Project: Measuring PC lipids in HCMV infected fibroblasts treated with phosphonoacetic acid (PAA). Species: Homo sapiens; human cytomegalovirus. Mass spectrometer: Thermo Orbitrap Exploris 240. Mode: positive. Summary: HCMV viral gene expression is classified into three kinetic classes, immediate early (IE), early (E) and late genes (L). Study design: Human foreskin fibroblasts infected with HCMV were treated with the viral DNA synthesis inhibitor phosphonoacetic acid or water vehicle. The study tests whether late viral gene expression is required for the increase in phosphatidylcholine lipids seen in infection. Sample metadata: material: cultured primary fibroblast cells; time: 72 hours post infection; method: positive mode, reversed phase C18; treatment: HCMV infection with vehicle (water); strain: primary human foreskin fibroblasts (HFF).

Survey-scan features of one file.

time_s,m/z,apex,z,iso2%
901,547.418,1.0e5,-,-
902,277.180,1.1e5,-,-
903,240.232,8.6e4,-,-
903,453.478,7.8e4,-,-
903,266.223,7.5e4,-,-
903,544.137,7.3e4,-,-
903,687.202,6.8e4,-,-
903,331.248,5.9e4,-,-
904,1611.939,1.2e5,2,-
904,596.609,9.3e4,-,-
904,908.258,6.5e4,-,-
905,1611.438,1.5e5,1,-
905,724.534,7.8e4,-,-
905,536.165,6.5e4,-,-
905,491.393,6.0e4,-,-
906,238.167,5.9e4,-,-
907,468.005,8.0e4,-,-
907,548.266,6.4e4,-,-
908,220.206,6.3e4,-,-
909,1331.250,3.1e5,1,54
909,447.347,9.5e4,-,-
909,610.624,7.5e4,-,-
910,240.232,7.1e4,-,-
910,700.253,6.3e4,-,-
911,1648.950,1.5e5,1,-
911,312.326,1.0e5,-,-
911,626.282,9.7e4,-,-
912,294.939,1.7e5,-,-
912,298.211,9.1e4,-,-
912,489.313,9.0e4,-,-
912,574.446,7.8e4,-,-
912,311.294,6.7e4,-,-
912,556.442,6.7e4,-,-
912,368.871,6.2e4,-,-
913,467.382,7.3e4,-,-
914,318.244,9.9e4,-,-
914,612.182,7.3e4,-,-
914,210.185,6.2e4,-,-
915,497.381,6.4e4,-,-
915,266.223,6.0e4,-,-
916,864.853,3.4e5,-,-
916,369.352,3.3e5,1,-
916,865.856,3.1e5,-,-
916,906.900,2.2e5,1,-
916,948.945,1.5e5,1,-
916,869.808,9.6e4,-,-
916,533.439,8.6e4,-,-
917,835.239,1.0e5,-,-
917,591.436,7.9e4,-,-
917,431.238,7.4e4,-,-
918,707.491,7.7e4,-,-
918,1684.955,7.5e4,2,-
918,544.137,7.0e4,-,-
918,547.419,6.7e4,-,-
918,331.248,6.2e4,-,-
919,719.436,6.8e4,-,-
919,561.434,5.9e4,-,-
919,371.102,5.9e4,-,-
920,614.483,7.5e4,-,-
921,1723.967,9.3e4,-,-
921,217.107,7.7e4,-,-
921,561.159,6.5e4,-,-
922,224.087,6.4e4,-,-
923,531.462,1.2e5,-,-
923,611.184,9.6e4,-,-
923,530.420,9.6e4,-,-
923,251.164,6.9e4,-,-
923,236.173,6.6e4,-,-
924,468.389,7.7e4,-,-
925,306.290,8.6e4,-,-
925,1760.476,8.6e4,1,-
926,872.651,8.6e4,-,-
926,207.186,8.4e4,-,-
926,658.510,7.0e4,-,-
926,438.379,7.2e4,-,-
928,394.347,8.0e4,-,-
929,1796.982,1.6e5,1,-
929,815.586,1.1e5,-,-
929,482.020,6.8e4,-,-
929,498.243,6.6e4,-,-
930,443.219,1.0e5,-,-
930,591.436,9.9e4,-,-
930,707.491,7.9e4,-,-
930,624.847,6.5e4,-,-
931,760.584,7.3e4,-,-
931,800.594,6.7e4,-,-
931,221.117,6.4e4,-,-
931,237.196,6.2e4,-,-
932,1399.311,1.5e5,1,-
932,515.891,1.1e5,-,-
932,211.194,8.4e4,-,-
932,589.190,7.0e4,-,-
933,700.254,7.5e4,-,-
933,238.167,6.3e4,-,-
934,560.497,6.5e4,-,-
935,862.647,8.0e4,-,-
935,215.220,7.9e4,-,-
935,468.005,7.5e4,-,-
935,719.436,7.0e4,-,-
935,544.137,6.9e4,-,-
935,304.229,6.5e4,-,-
938,536.165,6.4e4,-,-
939,558.451,8.0e4,-,-
939,217.107,7.1e4,-,-
940,737.546,2.9e5,-,-
940,699.256,9.6e4,-,-
940,624.236,9.3e4,-,-
940,496.036,6.7e4,-,-
941,251.164,6.8e4,-,-
942,564.426,8.0e4,-,-
943,559.493,1.4e5,-,-
943,574.447,9.7e4,-,-
944,531.462,8.6e4,-,-
944,582.862,7.4e4,-,-
944,227.206,6.6e4,-,-
946,362.926,9.5e4,-,-
946,467.494,7.3e4,-,-
946,548.266,5.9e4,-,-
947,236.173,6.6e4,-,-
948,760.822,7.2e4,-,-
949,738.550,9.4e4,-,-
949,482.020,6.3e4,-,-
950,485.467,7.6e4,-,-
951,908.258,6.7e4,-,-
952,217.107,6.7e4,-,-
953,687.201,6.9e4,-,-
953,520.436,6.3e4,-,-
954,438.379,7.5e4,-,-
954,424.329,6.9e4,-,-
955,473.439,6.2e4,-,-
956,515.891,9.2e4,-,-
956,211.194,8.7e4,-,-
956,369.352,7.5e4,-,-
956,431.393,6.9e4,-,-
957,230.211,6.9e4,-,-
958,556.441,8.5e4,-,-
959,574.447,7.8e4,-,-
960,423.326,9.4e4,-,-
960,431.238,8.1e4,-,-
960,700.253,6.8e4,-,-
960,592.457,6.4e4,-,-
961,660.614,1.0e5,-,-
962,238.103,9.3e4,-,-
962,240.232,7.5e4,-,-
962,544.138,7.2e4,-,-
963,251.164,7.1e4,-,-
964,545.439,9.4e4,-,-
964,872.651,9.2e4,-,-
964,561.159,6.5e4,-,-
966,707.491,7.8e4,-,-
966,443.219,7.2e4,-,-
968,533.403,9.8e4,-,-
968,306.290,9.4e4,-,-
969,488.872,7.3e4,-,-
970,907.260,9.5e4,-,-
970,800.594,6.9e4,-,-
970,612.181,6.5e4,-,-
971,778.554,1.0e5,-,-
973,468.005,9.1e4,-,-
974,206.190,1.2e5,-,-
974,906.259,1.1e5,-,-
974,611.185,8.7e4,-,-
974,582.862,7.5e4,-,-
974,574.446,7.3e4,-,-
974,521.403,6.8e4,-,-
974,213.204,6.1e4,-,-
975,699.256,7.3e4,-,-
975,208.170,6.3e4,-,-
977,447.347,9.3e4,-,-
977,394.346,7.9e4,-,-
977,547.418,7.1e4,-,-
977,217.107,7.1e4,-,-
977,304.229,6.3e4,-,-
977,908.258,6.1e4,-,-
978,422.326,9.1e4,-,-
978,862.647,7.9e4,-,-
978,300.072,7.3e4,-,-
978,700.253,6.8e4,-,-
979,473.440,6.9e4,-,-
980,438.378,6.8e4,-,-
980,482.020,6.5e4,-,-
980,221.117,9.5e4,-,-
980,496.420,8.5e4,-,-
981,324.247,1.1e5,-,-
981,536.165,7.4e4,-,-
981,213.204,7.3e4,-,-
982,496.036,6.2e4,-,-
983,614.483,9.7e4,-,-
983,705.421,8.4e4,-,-
983,295.190,6.0e4,-,-
984,311.294,6.9e4,-,-
987,596.609,1.1e5,-,-
987,707.491,1.0e5,-,-
987,724.534,1.0e5,-,-
987,694.718,8.7e4,-,-
987,355.070,6.4e4,-,-
988,507.387,2.5e5,-,-
988,556.255,6.8e4,-,-
988,540.447,6.2e4,-,-
989,591.436,1.0e5,-,-
989,498.243,9.6e4,-,-
989,240.232,8.2e4,-,-
989,300.072,7.8e4,-,-
989,531.462,7.2e4,-,-
989,238.167,7.1e4,-,-
989,241.222,7.1e4,-,-
991,544.138,7.1e4,-,-
991,515.424,6.1e4,-,-
992,834.616,6.4e4,-,-
993,612.182,6.8e4,-,-
993,452.394,6.5e4,-,-
994,558.451,8.1e4,-,-
994,468.389,7.1e4,-,-
995,804.604,6.4e4,-,-
995,217.107,6.0e4,-,-
996,467.383,8.2e4,-,-
998,862.647,7.3e4,-,-
998,733.452,6.4e4,-,-
999,237.196,6.0e4,-,-
1000,431.238,6.7e4,-,-
1001,575.175,9.7e4,-,-
1001,230.211,6.4e4,-,-
1002,611.184,9.3e4,-,-
1002,310.913,8.1e4,-,-
1002,220.206,7.5e4,-,-
1002,304.229,7.4e4,-,-
1003,306.290,7.2e4,-,-
1003,574.446,6.6e4,-,-
1003,473.440,6.1e4,-,-
1004,520.436,8.8e4,-,-
1004,578.441,8.1e4,-,-
1004,209.081,7.0e4,-,-
1005,213.204,8.5e4,-,-
1006,318.244,9.8e4,-,-
1006,517.446,8.0e4,-,-
1006,531.462,6.9e4,-,-
1006,443.219,6.8e4,-,-
1006,687.201,6.2e4,-,-
1007,610.624,7.2e4,-,-
1007,596.609,7.1e4,-,-
1007,236.173,6.6e4,-,-
1007,562.282,7.8e4,-,-
1008,311.294,9.5e4,-,-
1009,512.415,8.6e4,-,-
1009,556.442,6.7e4,-,-
1010,707.491,7.0e4,-,-
1010,680.703,7.0e4,-,-
1011,576.417,2.6e5,-,-
1011,489.313,1.1e5,-,-
1011,558.451,9.4e4,-,-
1011,862.647,8.9e4,-,-
1012,702.864,6.5e4,-,-
1013,561.159,7.3e4,-,-
1014,425.446,1.4e5,-,-
1014,240.232,8.0e4,-,-
1014,266.223,6.6e4,-,-
1014,658.511,6.6e4,-,-
1015,691.405,7.7e4,-,-
1015,561.434,7.5e4,-,-
1016,206.190,1.1e5,-,-
1016,872.651,8.7e4,-,-
1016,578.441,8.4e4,-,-
1016,311.294,6.6e4,-,-
1017,719.436,1.0e5,-,-
1018,591.437,1.2e5,-,-
1018,592.457,1.0e5,-,-
1019,211.194,1.4e5,-,-
1020,210.185,6.5e4,-,-
1020,485.468,6.4e4,-,-
1021,217.107,6.2e4,-,-
1022,468.389,8.8e4,-,-
1023,582.862,6.0e4,-,-
1024,699.256,8.7e4,-,-
1025,738.550,8.4e4,-,-
1025,306.290,8.2e4,-,-
1025,394.346,7.8e4,-,-
1025,600.467,6.9e4,-,-
1026,907.260,9.3e4,-,-
1027,596.609,9.8e4,-,-
1027,612.182,9.3e4,-,-
1027,220.206,6.6e4,-,-
1028,237.196,7.3e4,-,-
1029,548.266,7.8e4,-,-
1029,362.926,7.2e4,-,-
1029,687.201,6.9e4,-,-
1030,298.211,6.1e4,-,-
1030,680.703,6.0e4,-,-
1031,694.719,1.6e5,-,-
1031,485.468,7.7e4,-,-
1032,304.229,9.6e4,-,-
1032,215.220,9.4e4,-,-
1033,225.209,1.9e5,-,-
1033,546.415,1.8e5,1,-
1033,778.589,8.5e4,-,-
1033,545.439,6.8e4,-,-
1033,575.174,6.6e4,-,-
1034,240.232,8.8e4,-,-
1034,431.237,7.0e4,-,-
1034,564.426,6.4e4,-,-
1035,489.313,1.0e5,-,-
1035,707.491,7.4e4,-,-
1036,862.648,7.1e4,-,-
1037,520.436,7.3e4,-,-
1038,251.164,8.0e4,-,-
1038,614.483,6.8e4,-,-
1039,236.173,6.4e4,-,-
1041,241.222,6.8e4,-,-
1043,738.549,9.0e4,-,-
1043,705.421,9.0e4,-,-
1043,207.186,8.2e4,-,-
1044,707.491,7.6e4,-,-
1045,546.451,1.3e5,-,-
1045,694.718,9.2e4,-,-
1046,687.201,8.3e4,-,-
1046,835.239,8.1e4,-,-
1046,217.107,7.0e4,-,-
1047,389.269,6.4e4,-,-
1047,908.259,5.9e4,-,-
1048,590.478,1.7e5,-,-
1048,520.436,9.3e4,-,-
1048,862.647,7.4e4,-,-
1048,355.070,7.1e4,-,-
1049,510.052,1.4e5,-,-
1049,237.196,6.8e4,-,-
1049,251.164,6.3e4,-,-
1051,512.415,9.9e4,-,-
1051,300.072,7.9e4,-,-
1051,533.403,7.2e4,-,-
1051,586.504,6.1e4,-,-
1052,262.152,6.7e4,-,-
1053,226.199,1.1e5,-,-
1053,707.491,8.0e4,-,-
1053,298.211,6.3e4,-,-
1054,724.534,1.0e5,-,-
1054,453.478,9.0e4,-,-
1055,544.138,7.8e4,-,-
1055,230.211,6.2e4,-,-
1056,596.608,9.8e4,-,-
1056,687.203,7.0e4,-,-
1056,252.207,6.3e4,-,-
1057,422.327,8.5e4,-,-
1058,862.647,8.3e4,-,-
1058,540.447,7.6e4,-,-
1058,804.605,7.6e4,-,-
1058,575.175,6.8e4,-,-
1058,439.200,6.1e4,-,-
1059,213.204,8.8e4,-,-
1059,492.167,6.6e4,-,-
1060,726.502,1.1e5,-,-
1060,680.703,9.2e4,-,-
1060,210.185,6.2e4,-,-
1060,576.297,6.2e4,-,-
1061,207.186,9.2e4,-,-
1062,705.420,9.5e4,-,-
1062,556.442,8.1e4,-,-
1062,234.185,7.7e4,-,-
1062,498.243,6.2e4,-,-
1063,240.232,8.9e4,-,-
1063,485.468,7.2e4,-,-
1063,467.382,6.8e4,-,-
1063,223.180,6.1e4,-,-
1064,719.436,1.1e5,-,-
1064,562.446,1.1e5,-,-
1064,431.238,7.5e4,-,-
1064,563.405,6.9e4,-,-
1064,779.557,6.7e4,-,-
1065,224.087,6.1e4,-,-
1066,453.367,1.3e5,-,-
1066,907.260,9.5e4,-,-
1066,438.378,8.4e4,-,-
1067,540.447,7.1e4,-,-
1068,545.439,9.0e4,-,-
1068,285.154,8.7e4,-,-
1068,227.206,7.6e4,-,-
1068,660.614,7.4e4,-,-
1068,266.223,7.1e4,-,-
1070,467.382,8.2e4,-,-
1071,570.457,1.1e5,-,-
1071,304.229,9.4e4,-,-
1072,471.452,9.0e4,-,-
1073,733.452,9.7e4,-,-
1073,691.405,9.3e4,-,-
1074,626.282,9.4e4,-,-
1074,394.346,8.4e4,-,-
1075,753.568,1.2e5,-,-
1075,574.446,7.9e4,-,-
1076,556.255,8.3e4,-,-
1076,536.165,7.6e4,-,-
1076,556.442,6.8e4,-,-
1077,311.295,7.5e4,-,-
1078,295.190,6.7e4,-,-
1078,575.175,5.9e4,-,-
1080,468.389,8.6e4,-,-
1080,908.258,8.5e4,-,-
1080,481.889,6.7e4,-,-
1081,614.483,9.3e4,-,-
1081,236.173,7.5e4,-,-
1081,473.439,7.2e4,-,-
1082,227.206,7.9e4,-,-
1083,906.259,9.4e4,-,-
